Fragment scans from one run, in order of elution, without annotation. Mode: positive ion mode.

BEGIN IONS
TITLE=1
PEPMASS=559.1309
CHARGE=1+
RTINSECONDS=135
75.1020 2
91.0579 6
225.0626 4
288.0082 2
359.0699 3
388.3049 2
416.7634 2
443.2156 2
559.1309 100
END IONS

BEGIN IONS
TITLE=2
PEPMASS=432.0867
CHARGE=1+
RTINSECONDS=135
91.0581 100
141.0863 20
167.0558 25
320.6720 22
362.0264 50
410.7764 23
END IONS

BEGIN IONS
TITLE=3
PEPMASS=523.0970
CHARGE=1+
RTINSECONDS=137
63.9813 4
73.0475 15
89.1254 4
91.0579 100
150.9735 4
163.8520 4
167.0554 30
169.9241 4
223.0637 6
225.0427 8
299.0615 9
342.9979 5
344.9765 13
359.0273 49
418.9952 32
END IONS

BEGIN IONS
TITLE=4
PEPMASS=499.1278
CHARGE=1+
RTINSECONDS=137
66.9822 23
313.8309 23
449.4841 34
499.1255 100
END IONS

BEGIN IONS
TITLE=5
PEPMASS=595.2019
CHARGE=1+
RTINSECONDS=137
59.0613 100
73.0475 6
91.0579 37
165.8891 6
167.0551 12
234.2043 5
329.1325 5
332.1364 5
END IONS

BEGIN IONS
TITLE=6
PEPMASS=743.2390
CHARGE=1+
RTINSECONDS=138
59.0613 100
60.0283 5
62.9617 5
78.9296 5
91.9615 5
96.8947 6
111.0262 6
397.7206 6
723.9432 7
END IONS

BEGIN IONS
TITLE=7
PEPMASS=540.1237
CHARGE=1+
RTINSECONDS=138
61.0405 8
73.0476 10
91.0580 100
111.9454 10
167.0555 17
222.9218 11
223.0638 28
225.0425 15
299.0631 19
315.3881 11
400.9862 14
418.9957 90
499.4236 11
END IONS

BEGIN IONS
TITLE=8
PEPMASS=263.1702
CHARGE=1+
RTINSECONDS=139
54.9734 5
101.0087 6
115.8582 6
119.0191 92
137.0295 73
161.0407 12
161.0658 100
179.0517 14
179.0764 77
END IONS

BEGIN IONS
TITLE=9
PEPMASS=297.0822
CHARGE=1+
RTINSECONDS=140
73.0476 5
91.0580 28
225.0427 13
237.0790 15
256.2633 12
266.9994 19
281.0508 32
283.0303 100
283.0610 8
END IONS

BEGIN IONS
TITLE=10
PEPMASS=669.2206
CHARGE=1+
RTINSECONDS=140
59.0613 100
END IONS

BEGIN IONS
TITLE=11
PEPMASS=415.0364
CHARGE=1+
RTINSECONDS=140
73.0476 20
91.0579 100
119.0859 4
285.0091 12
344.9760 59
355.0696 24
415.0365 13
END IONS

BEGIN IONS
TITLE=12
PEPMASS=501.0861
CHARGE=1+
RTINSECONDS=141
57.0347 69
72.9212 80
85.0150 100
186.8046 97
END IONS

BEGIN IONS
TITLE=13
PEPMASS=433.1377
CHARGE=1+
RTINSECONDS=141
51.9285 7
73.0475 23
90.8798 9
91.0580 100
227.2038 10
344.9765 28
346.9753 13
359.0281 25
395.7955 11
END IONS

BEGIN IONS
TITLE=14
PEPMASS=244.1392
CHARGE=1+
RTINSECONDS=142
101.0089 11
119.0192 100
137.0295 64
142.0350 60
153.8842 4
160.0456 29
161.0658 77
179.0763 77
231.9562 4
END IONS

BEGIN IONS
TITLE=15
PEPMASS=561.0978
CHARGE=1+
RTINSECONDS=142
56.0231 45
56.0524 53
148.8886 64
184.9262 59
200.1965 61
383.9045 62
386.8680 60
447.0464 100
464.0902 66
526.4354 61
532.7202 72
561.1061 74
END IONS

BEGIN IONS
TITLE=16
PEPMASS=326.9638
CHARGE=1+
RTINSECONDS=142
76.0811 62
143.1458 71
225.0426 78
262.0328 100
292.7450 78
292.9421 69
308.3488 84
END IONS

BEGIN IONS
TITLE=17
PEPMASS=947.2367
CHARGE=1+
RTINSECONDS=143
72.8927 76
262.7520 83
387.1629 78
445.3624 100
693.2325 95
737.9200 91
END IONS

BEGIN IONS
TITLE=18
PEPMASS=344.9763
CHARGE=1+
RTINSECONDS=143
159.1396 25
161.8354 23
193.1235 22
252.7699 25
261.0306 100
268.9784 34
344.9742 52
END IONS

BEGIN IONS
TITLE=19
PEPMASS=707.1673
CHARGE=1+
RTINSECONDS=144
99.0488 84
118.0157 68
123.9451 73
159.9872 72
483.7155 78
625.6503 100
661.7087 89
END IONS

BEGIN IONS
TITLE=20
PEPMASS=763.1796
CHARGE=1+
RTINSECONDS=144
61.6317 84
64.4257 72
66.0665 77
71.4593 79
157.7873 95
478.3916 100
END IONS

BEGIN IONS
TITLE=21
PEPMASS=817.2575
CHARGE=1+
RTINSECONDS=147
59.0612 100
68.0655 31
69.9781 29
332.8314 34
501.0923 39
608.9028 37
659.2109 36
END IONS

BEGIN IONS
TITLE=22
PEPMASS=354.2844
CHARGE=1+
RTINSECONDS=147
55.9050 20
91.0581 100
103.0755 42
179.9942 25
198.1180 26
285.0088 27
END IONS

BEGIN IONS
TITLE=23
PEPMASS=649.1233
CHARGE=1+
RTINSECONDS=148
68.0442 97
74.0264 83
74.8833 71
155.0328 88
220.0527 94
301.0750 100
303.7818 96
END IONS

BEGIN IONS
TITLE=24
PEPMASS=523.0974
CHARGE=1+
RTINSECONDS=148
62.9224 8
73.0475 35
82.9138 9
91.0580 100
151.0962 9
167.0551 20
314.1366 9
359.0292 50
361.2582 10
418.9973 10
END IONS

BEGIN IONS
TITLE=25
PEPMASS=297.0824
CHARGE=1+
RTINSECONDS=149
91.0579 19
225.0431 10
256.2627 10
257.0583 4
265.0226 6
266.9990 13
267.8393 5
281.0504 27
283.0301 100
END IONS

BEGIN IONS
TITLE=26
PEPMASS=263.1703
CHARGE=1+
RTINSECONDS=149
80.0175 4
83.9132 5
101.0089 7
104.9927 10
119.0192 87
119.1028 4
123.1036 4
137.0295 56
161.0407 14
161.0660 100
179.0517 8
179.0764 79
187.0238 4
END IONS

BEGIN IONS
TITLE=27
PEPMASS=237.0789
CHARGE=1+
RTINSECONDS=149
56.9960 6
58.3583 6
72.1651 7
201.3654 7
223.0635 21
237.0796 100
END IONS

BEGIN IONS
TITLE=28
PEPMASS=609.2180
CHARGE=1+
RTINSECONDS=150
59.0613 100
70.4546 4
72.4519 5
74.8656 6
76.5626 4
85.1526 4
92.1552 5
114.7064 5
119.7000 6
322.8806 5
END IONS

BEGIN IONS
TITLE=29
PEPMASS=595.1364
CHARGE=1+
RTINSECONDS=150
59.0612 50
73.0477 16
91.0578 100
167.0554 52
250.1358 21
END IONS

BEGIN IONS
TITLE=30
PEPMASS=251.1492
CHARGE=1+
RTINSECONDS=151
65.8885 7
75.0446 13
91.9008 6
135.0804 21
149.0231 9
167.0555 100
177.1251 8
209.1016 11
END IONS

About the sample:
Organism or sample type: Homo sapiens
Instrument: Thermo Scientific Q Exactive Orbitrap
Clinical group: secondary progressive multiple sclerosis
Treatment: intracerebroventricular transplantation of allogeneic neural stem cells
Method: lipidomics positive mode
Time: 12 months after transplantation
Material: cerebrospinal fluid
Run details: time group: FU12
Study: Intracerebroventricular Transplantation of Foetal Allogeneic Neural Stem Cells in Patients with Secondary Progressive Multiple Sclerosis (hNSC-SPMS): a phase I dose-escalation clinical trial - Metabolomics Analysis of Human CSF
